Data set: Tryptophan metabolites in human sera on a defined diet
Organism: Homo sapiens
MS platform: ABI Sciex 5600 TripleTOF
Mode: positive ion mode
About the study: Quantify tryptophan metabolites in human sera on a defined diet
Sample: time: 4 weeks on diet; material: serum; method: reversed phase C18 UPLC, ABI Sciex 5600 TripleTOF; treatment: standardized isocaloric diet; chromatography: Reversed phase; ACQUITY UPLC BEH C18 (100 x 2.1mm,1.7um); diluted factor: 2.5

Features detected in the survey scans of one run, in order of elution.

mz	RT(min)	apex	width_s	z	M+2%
377.357	16.18	1.2e2	30	-	-
407.894	16.18	9.8e1	115	-	-
295.257	16.18	6.9e1	14	-	-
354.293	16.22	3.8e2	9	-	-
463.392	16.22	1.3e2	12	-	-
487.403	16.22	1.1e2	14	-	-
251.189	16.22	5.6e1	11	-	-
226.202	16.25	6.3e2	14	-	-
250.202	16.25	2.6e2	34	-	-
211.189	16.25	1.9e2	14	-	-
193.177	16.25	1.4e2	34	-	-
279.411	16.25	1.3e2	9	-	-
239.259	16.29	1.5e2	12	-	-
415.318	16.33	2.4e2	18	-	-
417.418	16.33	1.5e2	32	-	-
118.132	16.33	9.1e1	60	-	-
178.175	16.33	7.6e1	46	-	-
181.102	16.33	6.8e1	32	-	-
239.177	16.33	6.5e1	16	-	-
56.015	16.33	4.8e1	18	-	-
429.366	16.37	1.8e2	18	-	-
445.418	16.37	1.6e2	11	-	-
405.338	16.37	1.5e2	23	-	-
476.367	16.37	1.4e2	30	-	-
299.291	16.37	1.2e2	28	-	-
393.876	16.37	8.2e1	41	-	-
333.312	16.41	2.2e2	9	-	-
250.205	16.41	1.5e2	55	-	-
143.971	16.41	1.1e2	51	-	-
100.964	16.41	9.4e1	78	-	-
220.202	16.41	8.5e1	25	-	-
407.321	16.41	8.0e1	30	-	-
241.132	16.41	7.3e1	18	-	-
267.149	16.41	6.0e1	28	-	-
371.809	16.41	5.4e1	23	-	-
337.317	16.45	5.8e2	16	2	-
398.888	16.45	4.9e2	62	-	-
364.299	16.45	4.4e2	18	2	-
355.323	16.45	4.3e2	55	2	-
488.539	16.45	3.9e2	18	1	-
409.317	16.45	3.7e2	16	2	-
385.877	16.45	3.5e2	48	-	-
337.203	16.45	2.8e2	9	-	-
431.328	16.45	2.5e2	21	-	-
167.085	16.45	2.4e2	16	-	-
215.147	16.45	2.3e2	14	-	-
275.190	16.45	2.3e2	9	-	-
367.376	16.45	2.3e2	46	-	-
250.278	16.45	2.2e2	16	-	-
235.192	16.45	2.0e2	34	-	-
425.328	16.45	2.0e2	48	-	-
309.240	16.45	1.9e2	7	-	-
251.153	16.45	1.9e2	9	-	-
357.841	16.45	1.8e2	16	-	-
416.829	16.45	1.8e2	23	-	-
262.278	16.45	1.7e2	14	-	-
431.399	16.45	1.6e2	30	-	-
365.283	16.45	1.6e2	18	-	-
199.114	16.45	1.5e2	55	-	-
236.190	16.45	1.5e2	41	-	-
391.826	16.45	1.3e2	14	-	-
145.136	16.45	1.2e2	21	-	-
418.299	16.45	1.1e2	18	-	-
461.374	16.45	1.1e2	30	-	-
406.828	16.45	1.0e2	18	-	-
467.421	16.45	1.0e2	14	-	-
197.172	16.45	8.3e1	25	-	-
97.961	16.45	7.8e1	18	-	-
181.174	16.45	7.4e1	44	-	-
326.411	16.45	7.1e1	21	-	-
213.206	16.45	6.9e1	18	-	-
293.170	16.45	6.8e1	21	-	-
199.188	16.45	6.7e1	9	-	-
157.099	16.45	5.9e1	25	-	-
163.127	16.48	5.5e2	7	-	-
181.139	16.48	5.0e2	7	-	-
334.307	16.48	4.4e2	16	-	-
135.128	16.48	3.7e2	9	-	-
406.385	16.48	3.6e2	85	2	-
403.398	16.48	3.2e2	25	-	-
387.297	16.48	2.5e2	18	-	-
268.292	16.48	2.5e2	14	-	-
340.321	16.48	2.1e2	11	-	-
379.359	16.48	1.5e2	57	-	-
54.037	16.48	1.3e2	11	-	-
147.129	16.48	1.3e2	16	-	-
397.799	16.48	1.2e2	28	-	-
121.111	16.48	9.7e1	28	-	-
416.334	16.48	9.0e1	25	-	-
345.320	16.48	9.0e1	32	-	-
84.965	16.48	8.8e1	60	-	-
261.177	16.52	2.1e2	34	-	-
430.424	16.52	1.8e2	32	-	-
393.376	16.52	1.8e2	69	-	-
409.427	16.52	1.4e2	18	-	-
393.253	16.52	1.3e2	57	-	-
282.310	16.52	1.3e2	14	-	-
257.274	16.52	1.0e2	16	-	-
378.869	16.52	8.8e1	32	-	-
270.306	16.52	8.5e1	60	-	-
433.370	16.52	8.1e1	23	-	-
459.335	16.52	8.0e1	14	-	-
327.237	16.56	2.0e2	21	-	-
371.270	16.56	1.6e2	16	-	-
423.818	16.56	1.6e2	115	-	-
357.187	16.56	1.1e2	21	-	-
103.964	16.56	8.5e1	120	-	-
388.295	16.56	8.4e1	32	-	-
275.195	16.56	6.9e1	21	-	-
427.389	16.56	5.9e1	18	-	-
405.416	16.60	1.8e2	25	-	-
261.248	16.64	5.2e2	12	-	-
226.203	16.64	3.0e2	14	-	-
391.375	16.64	2.3e2	92	-	-
378.368	16.64	1.8e2	51	-	-
283.204	16.64	1.1e2	23	-	-
188.667	16.64	6.5e1	14	-	-
153.105	16.64	5.2e1	18	-	-
469.442	16.68	3.9e2	14	-	-
427.294	16.68	3.5e2	14	-	-
491.427	16.68	2.3e2	41	-	-
360.361	16.68	2.1e2	28	-	-
185.095	16.68	1.7e2	41	-	-
375.331	16.68	1.5e2	7	-	-
377.368	16.68	1.5e2	16	-	-
467.428	16.68	1.5e2	16	-	-
361.370	16.68	1.4e2	9	-	-
322.315	16.68	1.2e2	28	-	-
405.882	16.68	1.2e2	53	-	-
402.324	16.68	1.2e2	11	-	-
328.298	16.71	4.6e2	18	2	-
321.350	16.71	4.1e2	16	-	-
465.431	16.71	2.8e2	16	-	-
264.297	16.71	2.4e2	21	-	-
449.412	16.71	2.0e2	41	-	-
366.276	16.71	1.9e2	23	-	-
319.334	16.71	1.8e2	11	-	-
311.289	16.71	1.7e2	12	-	-
438.428	16.71	1.5e2	14	-	-
386.795	16.71	1.1e2	14	-	-
301.271	16.71	1.0e2	14	-	-
387.794	16.71	9.5e1	18	-	-
400.316	16.71	7.8e1	39	-	-
379.862	16.71	5.8e1	14	-	-
482.458	16.75	4.4e2	14	-	-
321.314	16.75	3.3e2	23	-	-
421.402	16.75	2.1e2	18	-	-
365.358	16.75	1.9e2	9	-	-
367.276	16.75	1.3e2	23	-	-
259.217	16.75	1.1e2	23	-	-
239.260	16.75	6.9e1	18	-	-
179.123	16.75	6.1e1	23	-	-
371.356	16.79	6.1e2	64	1	-
236.261	16.79	3.1e2	25	-	-
407.392	16.79	2.3e2	48	-	-
358.345	16.79	1.1e2	23	-	-
369.815	16.79	7.4e1	18	-	-
429.306	16.83	1.8e2	11	-	-
313.305	16.83	7.3e1	14	-	-
428.338	16.83	6.1e1	21	-	-
278.274	16.87	5.6e2	9	-	-
193.162	16.87	5.4e2	11	-	-
334.307	16.87	4.6e2	9	-	-
341.397	16.87	3.5e2	34	-	-
351.340	16.87	1.7e2	18	-	-
395.408	16.87	1.4e2	48	-	-
338.314	16.87	9.0e1	28	-	-
277.245	16.87	8.5e1	23	-	-
426.375	16.87	7.2e1	18	-	-
419.358	16.91	5.3e2	25	-	-
183.156	16.91	4.0e2	12	-	-
198.169	16.91	3.5e2	7	-	-
263.266	16.91	2.2e2	14	-	-
163.127	16.91	2.2e2	7	-	-
473.406	16.91	2.0e2	18	-	-
135.129	16.91	2.0e2	9	-	-
412.005	16.91	2.0e2	28	-	-
285.309	16.91	1.9e2	11	-	-
147.129	16.91	1.8e2	12	-	-
207.194	16.91	1.5e2	16	-	-
361.338	16.91	1.5e2	23	2	-
402.316	16.91	1.2e2	14	-	-
111.125	16.91	8.4e1	23	-	-
281.276	16.94	3.9e2	51	-	-
371.858	16.94	1.2e2	78	-	-
359.332	16.94	1.0e2	16	-	-
407.799	16.94	9.9e1	14	-	-
377.359	16.94	9.4e1	21	-	-
426.333	16.94	8.6e1	28	-	-
255.259	16.94	6.3e1	51	-	-
448.394	16.94	6.0e1	23	-	-
108.089	16.98	3.9e2	34	-	-
341.344	16.98	1.2e2	21	-	-
220.134	16.98	1.2e2	32	-	-
365.341	17.02	1.9e2	34	2	-
391.879	17.02	1.6e2	34	-	-
219.196	17.02	1.5e2	78	-	-
355.828	17.02	1.4e2	23	-	-
358.173	17.02	1.4e2	21	-	-
281.196	17.02	9.6e1	23	-	-
